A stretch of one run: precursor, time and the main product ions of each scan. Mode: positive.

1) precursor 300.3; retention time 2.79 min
strong (>30%): 300.3
medium (5-30%): 140.1 207.7 209.2 221.6 235.2 253.1 256.0 262.1 263.7 264.2 282.9 292.3
weak (<5%): 135.0 186.1 220.9 262.0 278.9

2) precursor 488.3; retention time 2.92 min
strong (>30%): 488.3
medium (5-30%): 137.0 199.0 202.6 243.0 262.1 266.8 268.9 298.9 315.9 413.2 434.1 440.8 443.2 449.6 452.3 485.8 488.4

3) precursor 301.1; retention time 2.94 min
strong (>30%): 301.1
medium (5-30%): 58.9 128.0 153.6 157.1 224.1 225.0 230.0 235.2 236.1 247.1 252.6 252.7 261.6 270.6 283.2 289.1 300.8

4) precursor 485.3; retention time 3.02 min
strong (>30%): 130.1 202.5 313.3 337.3 372.4 383.7 396.7 412.3 413.3 416.5 419.5 437.0 444.7 466.3 467.3 470.3 483.8 485.3

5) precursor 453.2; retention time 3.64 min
strong (>30%): 453.2
medium (5-30%): 82.0 217.0 288.9 296.1 296.1 308.4 323.2 335.9 353.9 366.9 376.9 391.2 413.5 451.5

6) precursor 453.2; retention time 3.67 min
strong (>30%): 453.2
weak (<5%): 153.9 326.3 333.0 335.3 347.3 362.9 364.1 375.9 390.3 395.2 407.9 418.9 433.9 445.6 450.2

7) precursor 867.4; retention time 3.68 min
strong (>30%): 453.2
medium (5-30%): 437.2 454.2 455.2
weak (<5%): 59.6 359.5 438.2 450.6 453.1 453.3 456.2 579.3 607.2 622.7 661.1 694.9 769.7 786.7

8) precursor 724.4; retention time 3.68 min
strong (>30%): 437.2 438.2
medium (5-30%): 254.0 260.1 278.9 307.2 309.2 322.9 436.3 437.2 438.5 439.2 572.8 600.4 643.7 652.7 678.0 689.2

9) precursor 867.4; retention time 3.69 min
strong (>30%): 453.2
medium (5-30%): 437.2 454.2 455.2 456.2
weak (<5%): 57.3 252.1 296.5 305.5 328.9 370.2 400.1 438.2 454.1

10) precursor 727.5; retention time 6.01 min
strong (>30%): 727.5
medium (5-30%): 206.1 284.9 446.1 460.9 525.8 548.7 552.8 606.3 617.0 618.7 623.2 650.8 662.9 663.8 725.7
weak (<5%): 664.7 724.5

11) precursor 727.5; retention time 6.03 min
strong (>30%): 727.5
medium (5-30%): 133.0 227.0 383.4 510.8 515.3 548.6 589.8 618.2 620.8 642.3 665.1 688.7 697.3
weak (<5%): 236.2 513.7 642.7 658.8

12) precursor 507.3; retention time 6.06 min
strong (>30%): 507.3
medium (5-30%): 157.0 159.4 171.1 221.6 283.4 351.8 352.0 356.8 371.2 375.8 398.9 402.9 428.3 438.9 451.4 482.4 484.9

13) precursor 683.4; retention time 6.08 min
strong (>30%): 683.4
medium (5-30%): 542.3
weak (<5%): 108.0 135.1 140.1 405.2 451.3 499.3 519.4 530.8 584.3 586.8 588.8 610.6 619.8 621.2 628.3 679.9

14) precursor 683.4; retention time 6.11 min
strong (>30%): 683.4
weak (<5%): 254.9 279.0 287.2 326.5 361.0 465.0 512.9 513.2 542.8 571.9 588.3 594.8 605.8 606.9 608.8 652.9 676.8

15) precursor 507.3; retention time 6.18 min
strong (>30%): 507.3
weak (<5%): 85.9 118.3 139.1 140.1 167.1 258.9 263.2 276.1 291.6 381.2 392.9 399.2 422.3 455.0 456.8 474.8 507.6

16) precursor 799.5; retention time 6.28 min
strong (>30%): 799.5
medium (5-30%): 135.0 257.1 342.9 346.2 406.2 417.2 479.9 626.2 659.8 701.8 714.3 734.7 748.2 795.5 796.6 797.5 799.1

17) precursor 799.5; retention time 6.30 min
strong (>30%): 799.5
medium (5-30%): 47.0 337.2 360.9 373.2 437.2 613.7 629.7 644.1 657.7 681.3 699.7 703.8 719.1 720.1 730.6 755.3 760.3

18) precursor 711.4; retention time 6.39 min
strong (>30%): 711.4
medium (5-30%): 420.2 707.5
weak (<5%): 108.0 246.1 304.1 317.2 360.2 421.2 467.5 500.8 545.8 552.8 597.3 612.7 634.8 651.4 665.1

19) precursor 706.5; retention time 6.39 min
strong (>30%): 253.6 611.9 637.2 706.5
medium (5-30%): 159.0 225.0 233.2 364.2 367.1 414.8 591.2 600.7 607.8 611.1 611.8 613.1 615.3 622.8

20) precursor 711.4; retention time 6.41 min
strong (>30%): 711.4
weak (<5%): 149.1 279.2 287.1 329.2 368.9 419.2 476.8 486.8 560.8 601.3 634.2 634.7 644.8 649.8 661.6 704.1 707.5

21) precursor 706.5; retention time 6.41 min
strong (>30%): 122.1 177.1 218.1 233.2 316.9 365.3 497.8 522.7 525.3 582.8 603.8 609.7 610.1 620.2 620.9 635.8 668.9 706.5

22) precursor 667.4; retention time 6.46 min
strong (>30%): 667.4
medium (5-30%): 664.5
weak (<5%): 97.0 198.5 213.1 219.1 227.1 240.0 255.0 259.1 270.3 336.9 474.1 560.3 572.8 635.5 663.5 667.5

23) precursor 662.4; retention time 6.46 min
strong (>30%): 121.1 165.1 203.0 248.2 260.1 452.8 472.8 534.3 562.8 566.8 662.4
medium (5-30%): 209.1 219.1 263.2 518.8 532.9 538.8 558.2

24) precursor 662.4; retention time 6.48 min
strong (>30%): 156.6 164.9 233.2 263.2 269.6 277.2 278.2 284.9 285.1 311.1 361.2 365.3 467.8 483.8 562.7 608.0 660.5 662.5

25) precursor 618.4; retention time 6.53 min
strong (>30%): 618.4
medium (5-30%): 165.1 233.2 265.0 273.2 279.9 301.1 354.1 364.0 382.3 409.0 459.9 502.8 516.8 572.3

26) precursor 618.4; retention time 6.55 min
strong (>30%): 618.4
medium (5-30%): 107.7 177.1 207.1 217.0 220.9 264.9 405.4 459.9 469.4 472.1 483.1 505.4 514.3 557.8 559.1 585.6 597.7

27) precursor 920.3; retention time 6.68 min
strong (>30%): 177.2 227.0 357.2 563.2 696.7 708.8 727.1 792.0 809.7 820.7 826.7 831.2 838.7 843.7 846.8 855.5 892.4 920.4

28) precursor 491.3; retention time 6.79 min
strong (>30%): 491.3
medium (5-30%): 71.7 106.6 131.1 240.9 285.1 290.9 299.5 342.9 349.2 373.7 416.0 425.9 434.3 449.8 467.5 489.3 489.4

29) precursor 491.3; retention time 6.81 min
strong (>30%): 491.3
medium (5-30%): 159.0 184.4 192.4 259.1 288.9 377.2 380.2 383.2 389.0 396.5 402.7 420.2 437.5 461.0 465.9 486.2 489.4

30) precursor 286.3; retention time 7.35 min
strong (>30%): 286.3
medium (5-30%): 187.2 220.9 238.0 252.4 284.3
weak (<5%): 116.1 117.5 133.2 143.1 160.1 164.7 166.8 177.1 181.0 188.4 241.2 243.4

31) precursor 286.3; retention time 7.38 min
strong (>30%): 286.3
medium (5-30%): 284.3 284.3
weak (<5%): 94.4 135.1 137.0 155.2 159.3 175.0 175.1 218.2 225.1 240.9 242.9 265.1 280.3 283.8 286.4

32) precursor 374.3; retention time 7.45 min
strong (>30%): 374.3
medium (5-30%): 111.5 206.0 228.9 243.9 272.0 277.0 342.2 372.2 374.2 374.2
weak (<5%): 242.9 304.9

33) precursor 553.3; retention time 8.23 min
strong (>30%): 553.3
medium (5-30%): 221.0 243.2 285.1 288.9 355.0 391.2 416.9 418.9 419.2 420.2 424.9 428.3 432.8 441.3 480.5 506.9 553.4

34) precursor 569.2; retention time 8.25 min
strong (>30%): 227.0 569.2
medium (5-30%): 159.0 246.9 265.2 284.3 307.9 367.0 376.9 425.4 443.8 491.8 498.5 528.7 534.8 550.3 554.3 567.2

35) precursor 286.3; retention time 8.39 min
strong (>30%): 286.3
medium (5-30%): 220.9 251.8 284.3
weak (<5%): 113.1 144.1 169.2 183.7 210.6 215.2 234.9 240.2 244.3 246.1 247.2 251.2 268.3 286.1

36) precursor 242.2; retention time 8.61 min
strong (>30%): 242.2
medium (5-30%): 47.3 80.3 111.1 129.0 157.5 163.0 163.9 179.0 184.9 192.6 200.6 217.0 217.7 219.0 222.3 224.2 242.3

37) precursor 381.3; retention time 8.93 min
strong (>30%): 381.3
medium (5-30%): 109.1 123.0 223.1 255.7 287.2 318.2 332.7 345.4 348.8 370.9 377.3 381.2 381.2

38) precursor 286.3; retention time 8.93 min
strong (>30%): 286.3
medium (5-30%): 100.1 109.1 162.1 220.9 228.2 251.9 258.0 264.7 268.3 284.3

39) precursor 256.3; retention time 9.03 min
strong (>30%): 256.3
weak (<5%): 60.8 77.3 97.3 139.0 146.1 172.1 177.9 218.9 228.4 233.1 237.2 238.4 239.3 239.6 242.1 248.1 256.1

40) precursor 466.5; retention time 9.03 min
strong (>30%): 466.5
medium (5-30%): 173.1 214.3 227.0 242.3 344.9 354.9 379.8 391.3 425.8 466.2 466.3 466.8
weak (<5%): 201.9 368.9 383.4 466.9

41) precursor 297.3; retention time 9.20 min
strong (>30%): 256.3
medium (5-30%): 95.0 122.5 156.7 159.0 186.1 215.0 219.0 228.0 232.9 250.1 252.9 257.2 257.3 258.3 295.1 295.2 297.2

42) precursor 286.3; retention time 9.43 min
strong (>30%): 286.3
medium (5-30%): 165.4 220.9 270.0 284.3
weak (<5%): 113.9 141.6 172.0 184.9 202.9 217.0 221.9 227.5 233.9 241.3 260.2 284.2 286.2

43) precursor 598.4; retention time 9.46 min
strong (>30%): 598.4
medium (5-30%): 159.0 164.6 227.0 232.6 294.9 342.2 347.8 362.9 398.9 415.3 427.9 520.5 531.2 587.4 596.3 596.4 598.3

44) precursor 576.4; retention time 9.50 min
strong (>30%): 576.4
medium (5-30%): 193.8 199.0 226.8 346.8 423.8 437.4 442.9 506.4 537.8 556.0 557.3 565.4 566.4 573.4 574.4 576.6 576.6

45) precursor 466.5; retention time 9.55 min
strong (>30%): 466.5
weak (<5%): 109.1 158.3 158.4 214.3 228.0 255.3 270.3 284.3 286.8 356.9 382.9 405.8 441.9 464.5 464.9 466.3 466.5

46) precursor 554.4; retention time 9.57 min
strong (>30%): 554.4
medium (5-30%): 170.1 222.9 294.9 347.3 352.9 376.9 420.9 484.9 490.8 518.3 540.0 543.9 551.9 552.4 554.3 554.3 554.7

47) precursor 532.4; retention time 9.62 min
strong (>30%): 532.4
medium (5-30%): 97.1 128.9 226.9 230.9 251.1 254.6 283.1 351.2 395.2 453.8 468.8 513.0 521.9 528.6 529.4 529.9 530.4

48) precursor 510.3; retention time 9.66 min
strong (>30%): 510.3
medium (5-30%): 144.1 227.0 246.1 372.8 471.8 499.9
weak (<5%): 117.1 175.0 184.9 210.1 336.8 358.3 369.8 415.2 424.8 475.3 507.8

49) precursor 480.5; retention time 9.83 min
strong (>30%): 480.6
medium (5-30%): 156.9 192.2 207.2 209.1 219.2 266.0 337.9 347.5 381.3 395.2 429.4 471.3 477.3 477.8
weak (<5%): 480.3

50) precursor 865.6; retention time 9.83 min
strong (>30%): 865.6
medium (5-30%): 159.0 209.5 219.1 226.9 354.9 388.9 447.9 507.2 522.6 527.2 558.9 620.9 663.4 729.8 776.9 798.7 844.6

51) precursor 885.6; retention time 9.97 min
strong (>30%): 495.3
medium (5-30%): 226.9 410.5 411.5 413.3 414.3 496.3
weak (<5%): 176.3 253.9 269.9 301.1 371.2 379.8 415.3 479.5 497.3 592.8 624.9

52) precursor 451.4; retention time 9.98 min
strong (>30%): 451.4
medium (5-30%): 413.3 449.2
weak (<5%): 129.8 180.1 411.3 414.3 448.5 449.3

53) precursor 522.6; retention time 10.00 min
strong (>30%): 522.6
medium (5-30%): 118.1 190.9 220.9 252.9 298.4 355.0 369.4 388.9 389.9 394.1 413.3 433.8 451.4 453.4 491.3 520.5 520.6

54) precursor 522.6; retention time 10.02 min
strong (>30%): 522.6
medium (5-30%): 157.1 179.1 184.9 252.9 270.3 296.3 320.9 386.2 388.9 389.9 413.3 451.4 452.4 455.5 519.6 520.4 522.7

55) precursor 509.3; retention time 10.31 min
strong (>30%): 509.3
medium (5-30%): 154.3 159.0 182.9 227.0 235.7 306.9 321.4 346.8 400.5 418.4 445.6 450.5 454.2 469.3 471.8 492.6 506.3

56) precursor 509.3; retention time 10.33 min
strong (>30%): 509.3
medium (5-30%): 176.0 227.0 273.9 509.5 509.6
weak (<5%): 217.8 260.9 323.5 398.9 439.1 441.3 480.5 506.6 507.3 507.3 507.5 507.8

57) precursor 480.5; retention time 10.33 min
strong (>30%): 480.5
medium (5-30%): 205.6 242.9 295.3 322.3 346.8 437.7 445.3 462.9 478.5 480.2 480.6
weak (<5%): 106.9 274.3 442.3

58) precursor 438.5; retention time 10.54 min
strong (>30%): 438.5
medium (5-30%): 214.3
weak (<5%): 80.5 86.4 171.2 215.8 217.1 285.3 291.1 303.8 311.1 320.3 370.0 371.2 393.9 409.5 438.3 438.4

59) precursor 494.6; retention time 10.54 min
strong (>30%): 494.6
medium (5-30%): 226.9
weak (<5%): 67.7 193.2 200.9 227.1 242.3 288.9 289.9 377.8 417.1 429.8 445.1 460.0 476.4 486.2 492.5 494.7

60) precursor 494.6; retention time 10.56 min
strong (>30%): 494.6
medium (5-30%): 227.0 242.3 492.5
weak (<5%): 91.0 156.1 159.0 274.8 289.0 294.9 330.9 362.9 378.4 402.6 456.5 467.3 470.4 494.8

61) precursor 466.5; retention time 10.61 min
strong (>30%): 466.5
medium (5-30%): 353.8 466.3 466.6 466.8
weak (<5%): 129.0 173.1 202.0 266.0 332.8 333.8 334.8 362.9 368.4 382.7 429.0 450.5 464.7

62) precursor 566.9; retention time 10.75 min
strong (>30%): 159.0 227.0 362.9
medium (5-30%): 94.2 159.3 166.5 230.9 283.3 294.9 298.9 363.9 364.9 430.9 502.0 525.4 528.4 564.6 566.6

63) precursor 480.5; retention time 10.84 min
strong (>30%): 480.5 480.5
medium (5-30%): 91.2 119.0 228.2 240.9 251.4 256.3 256.3 271.3 285.3 313.3 418.9 432.7 440.6 440.9 448.9 480.4

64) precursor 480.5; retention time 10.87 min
strong (>30%): 480.5 480.5
medium (5-30%): 256.3
weak (<5%): 47.3 123.1 180.2 206.5 214.2 226.9 229.2 232.9 242.3 276.9 298.3 299.8 332.2 343.2 431.4

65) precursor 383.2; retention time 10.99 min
strong (>30%): 342.2 343.2 344.2
medium (5-30%): 200.0 203.1 217.1 231.1 245.1 259.2 273.2 315.2 317.2 341.4 345.2 381.3
weak (<5%): 105.0 161.1 261.1

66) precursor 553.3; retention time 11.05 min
strong (>30%): 497.3 498.3
medium (5-30%): 441.2 442.2 550.6 550.6 553.3
weak (<5%): 126.1 159.0 227.0 311.3 361.1 385.1 499.3 508.5 510.6 537.8 553.6

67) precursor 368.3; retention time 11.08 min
strong (>30%): 282.3 326.3 368.4
medium (5-30%): 252.9 283.3 298.3 308.3 309.3 327.3 328.3 368.4
weak (<5%): 101.1 124.8 190.8 214.2 232.5 266.0 282.0

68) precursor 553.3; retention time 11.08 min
strong (>30%): 497.3
medium (5-30%): 156.1 177.1 216.9 227.3 230.9 256.3 261.0 441.2 442.2 498.3 499.3 515.3 516.5 519.3 550.6 551.4 553.7

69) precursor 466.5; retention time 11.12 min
strong (>30%): 466.5
medium (5-30%): 159.0 184.9 198.0 199.0 227.0 229.0 249.1 261.2 263.2 352.8 354.3 408.4 463.3 464.0 464.3 464.5 466.3

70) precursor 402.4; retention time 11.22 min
strong (>30%): 402.4
medium (5-30%): 132.1 150.1
weak (<5%): 54.2 58.6 107.1 125.7 132.0 133.1 135.1 197.1 269.3 283.1 283.3 336.1 396.3 400.0 400.4

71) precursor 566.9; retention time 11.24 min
strong (>30%): 159.0 227.0 294.9 362.9 430.9
medium (5-30%): 102.0 160.0 281.0 294.0 295.9 364.9 408.3 411.9 510.6 525.0 532.4 534.9 566.6

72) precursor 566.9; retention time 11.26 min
strong (>30%): 159.0 227.0 362.9 430.9
medium (5-30%): 111.1 184.9 202.0 228.0 243.7 254.3 282.3 283.0 294.9 464.6 498.0 564.6 566.6 566.8

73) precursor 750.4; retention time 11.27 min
strong (>30%): 227.0 709.4 710.4 711.4
medium (5-30%): 217.1 242.9 252.9 269.1 363.9 446.7 686.7 693.4 696.0 712.4 746.8 747.8 750.4 750.5

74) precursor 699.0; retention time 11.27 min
strong (>30%): 227.0 430.9 566.9 699.0
medium (5-30%): 159.0 226.9 294.9 311.3 325.2 362.9 430.4 498.9 499.8 567.9 591.4 634.9 675.4 699.2

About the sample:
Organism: Cyanobacteria
Instrument: maXis
Preparation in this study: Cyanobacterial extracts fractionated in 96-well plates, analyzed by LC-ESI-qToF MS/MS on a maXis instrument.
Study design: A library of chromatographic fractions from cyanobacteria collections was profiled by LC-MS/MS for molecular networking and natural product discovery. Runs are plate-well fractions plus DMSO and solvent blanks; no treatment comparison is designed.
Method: LC-ESI-qToF MS/MS, maXis
Data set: Cyanobacteria
MassIVE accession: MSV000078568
